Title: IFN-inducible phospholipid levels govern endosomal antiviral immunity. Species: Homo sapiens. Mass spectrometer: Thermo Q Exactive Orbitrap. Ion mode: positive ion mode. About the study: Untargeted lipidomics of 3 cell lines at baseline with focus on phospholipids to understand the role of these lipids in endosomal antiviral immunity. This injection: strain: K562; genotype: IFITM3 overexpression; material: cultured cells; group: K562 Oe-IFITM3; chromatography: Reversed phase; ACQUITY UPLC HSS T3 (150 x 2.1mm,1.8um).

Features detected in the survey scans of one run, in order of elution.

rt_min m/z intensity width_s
10.44 227.001 1.9e4 101
10.44 773.654 1.7e4 4
10.44 575.502 1.7e4 4
10.44 141.148 1.3e4 14
10.44 210.008 2.6e4 63
10.44 244.034 1.9e4 105
10.44 190.012 1.7e4 109
10.44 165.965 1.4e4 52
10.44 227.201 1.0e4 14
10.44 143.118 1.0e4 13
10.46 780.592 7.5e4 5
10.46 636.592 7.1e4 15
10.46 572.525 4.5e4 7
10.46 537.488 4.1e4 7
10.46 636.556 4.1e4 7
10.46 577.480 3.5e4 7
10.46 132.133 2.5e4 68
10.46 802.631 2.1e4 12
10.46 183.177 1.7e4 33
10.46 299.258 1.7e4 49
10.46 197.194 1.4e4 49
10.46 132.145 1.4e4 54
10.46 233.054 1.1e4 11
10.47 512.504 3.6e4 5
10.47 663.611 3.1e4 13
10.47 169.176 2.3e4 33
10.47 684.613 2.2e4 4
10.47 800.673 2.0e4 7
10.47 284.295 1.7e4 139
10.49 641.546 8.0e4 4
10.49 605.475 5.6e4 4
10.49 704.558 5.1e4 5
10.49 656.459 3.2e4 59
10.49 598.541 2.8e4 7
10.49 225.998 2.5e4 82
10.49 670.598 2.3e4 4
10.49 532.940 1.3e4 17
10.49 473.265 1.2e4 4
10.49 242.248 9.8e3 5
10.50 603.462 9.8e4 8
10.50 224.026 6.5e4 124
10.50 774.539 3.9e4 6
10.50 235.987 2.0e4 152
10.50 806.604 2.0e4 5
10.50 625.444 1.7e4 5
10.50 155.165 1.5e4 59
10.50 370.355 1.5e4 14
10.50 578.903 1.3e4 10
10.50 150.128 1.2e4 7
10.52 662.608 5.7e4 14
10.52 706.573 2.4e4 5
10.52 141.156 1.3e4 9
10.52 628.959 1.2e4 25
10.53 141.143 5.2e4 135
10.53 127.127 2.9e4 72
10.53 794.605 2.7e4 10
10.53 624.556 1.4e4 4
10.53 854.583 1.3e4 14
10.55 832.662 5.6e4 4
10.55 179.048 2.9e4 167
10.55 228.022 2.8e4 123
10.55 250.251 1.4e4 35
10.56 748.621 7.4e4 11
10.56 835.666 6.8e4 9
10.56 223.006 4.4e4 103
10.56 796.618 3.8e4 10
10.56 163.968 2.2e4 117
10.56 770.650 2.1e4 18
10.56 792.671 2.0e4 5
10.56 184.073 1.7e4 12
10.56 778.573 1.7e4 7
10.56 215.004 1.4e4 41
10.56 313.143 1.2e4 7
10.56 278.289 1.2e4 5
10.56 771.606 1.2e4 4
10.58 756.589 6.1e4 9
10.58 684.203 5.3e4 4
10.58 774.600 4.0e4 7
10.58 809.650 3.9e4 6
10.58 685.203 3.9e4 4
10.58 664.623 3.6e4 5
10.58 646.525 3.5e4 9
10.58 691.547 2.7e4 11
10.58 255.018 2.2e4 138
10.58 183.194 1.6e4 42
10.58 227.175 1.1e4 4
10.59 686.592 5.3e4 11
10.59 582.582 3.3e4 4
10.59 669.566 2.0e4 7
10.59 676.474 1.8e4 4
10.59 687.552 1.7e4 10
10.59 141.103 1.3e4 14
10.59 425.287 1.3e4 12
10.59 272.258 1.2e4 17
10.61 313.274 1.0e5 7
10.61 790.631 8.7e4 9
10.61 617.478 3.6e4 7
10.61 624.236 3.3e4 5
10.61 800.617 3.2e4 7
10.61 132.134 2.3e4 9
10.61 796.578 1.7e4 46
10.61 798.635 1.7e4 9
10.61 218.962 1.2e4 43
10.62 617.511 9.2e4 5
10.62 577.519 6.6e4 5
10.62 127.125 3.6e4 24
10.62 202.974 2.7e4 180
10.62 194.961 2.2e4 152
10.62 155.102 1.8e4 9
10.62 812.615 1.4e4 7
10.64 339.289 4.8e4 7
10.64 974.750 3.5e4 4
10.64 786.676 2.3e4 7
10.64 664.572 2.3e4 64
10.65 643.527 5.1e4 5
10.65 816.647 4.3e4 12
10.65 662.571 3.4e4 4
10.65 594.582 2.9e4 4
10.65 614.535 1.6e4 7
10.67 603.534 3.5e4 5
10.67 620.598 1.6e4 4
10.67 296.068 1.5e4 42
10.67 340.394 1.2e4 11
10.67 132.102 1.1e4 7
10.67 199.188 1.0e4 5
10.68 798.681 2.9e4 4
10.68 790.686 1.7e4 6
10.68 278.289 1.4e4 16
10.68 347.363 1.2e4 7
10.68 139.131 1.2e4 13
10.68 137.080 9.8e3 12
10.70 646.614 4.5e4 4
10.70 268.061 3.5e4 61
10.70 668.618 3.5e4 9
10.70 127.118 2.1e4 44
10.70 628.603 1.6e4 4
10.70 842.662 1.6e4 7
10.70 192.007 1.1e4 10
10.71 600.556 4.9e4 7
10.71 605.512 2.5e4 5
10.71 678.639 2.2e4 4
10.71 227.996 1.6e4 77
10.71 236.012 1.3e4 67
10.71 327.290 1.3e4 5
10.71 301.141 1.0e4 7
10.73 565.519 3.1e4 7
10.73 626.572 3.1e4 7
10.73 245.029 1.5e4 91
10.73 247.028 1.3e4 18
10.73 238.010 1.2e4 14
10.73 633.506 6.7e4 5
10.73 712.645 3.4e4 3
10.73 622.613 2.9e4 4
10.73 698.630 2.6e4 7
10.73 283.263 2.4e4 632
10.73 411.346 2.2e4 4
10.73 823.666 2.0e4 6
10.73 827.700 1.4e4 7
10.73 306.034 1.1e4 11
10.73 277.169 1.1e4 7
10.73 328.186 1.0e4 9
10.73 177.978 9.9e3 10
10.76 540.535 4.3e4 4
10.76 169.164 2.2e4 4
10.76 201.953 1.6e4 83
10.76 784.663 1.1e4 5
10.76 758.606 1.0e5 8
10.76 780.589 2.3e4 6
10.79 784.619 6.9e4 8
10.79 834.679 5.8e4 4
10.79 700.253 5.0e4 4
10.79 654.567 4.4e4 5
10.79 224.001 4.0e4 104
10.79 758.222 3.0e4 4
10.79 715.586 1.4e4 8
10.79 286.238 1.1e4 9
10.79 218.988 9.9e3 5
10.82 692.655 5.1e4 4
10.82 304.038 1.5e4 46
10.82 143.118 1.3e4 14
10.82 272.258 1.0e4 5
10.82 679.431 3.7e4 4
10.82 306.204 3.6e4 166
10.82 714.623 2.9e4 7
10.82 199.956 2.2e4 77
10.82 700.572 1.3e4 22
10.82 680.583 1.2e4 4
10.82 227.201 1.1e4 14
10.84 341.305 7.3e4 5
10.84 313.274 6.8e4 7
10.84 155.133 1.7e4 42
10.84 704.504 1.7e4 4
10.84 183.194 1.5e4 7
10.84 343.295 1.5e4 74
10.84 141.120 1.4e4 40
10.84 217.001 1.2e4 43
10.84 503.377 1.2e4 22
10.84 225.149 1.1e4 14
10.85 645.543 7.0e4 5
10.85 605.550 6.0e4 5
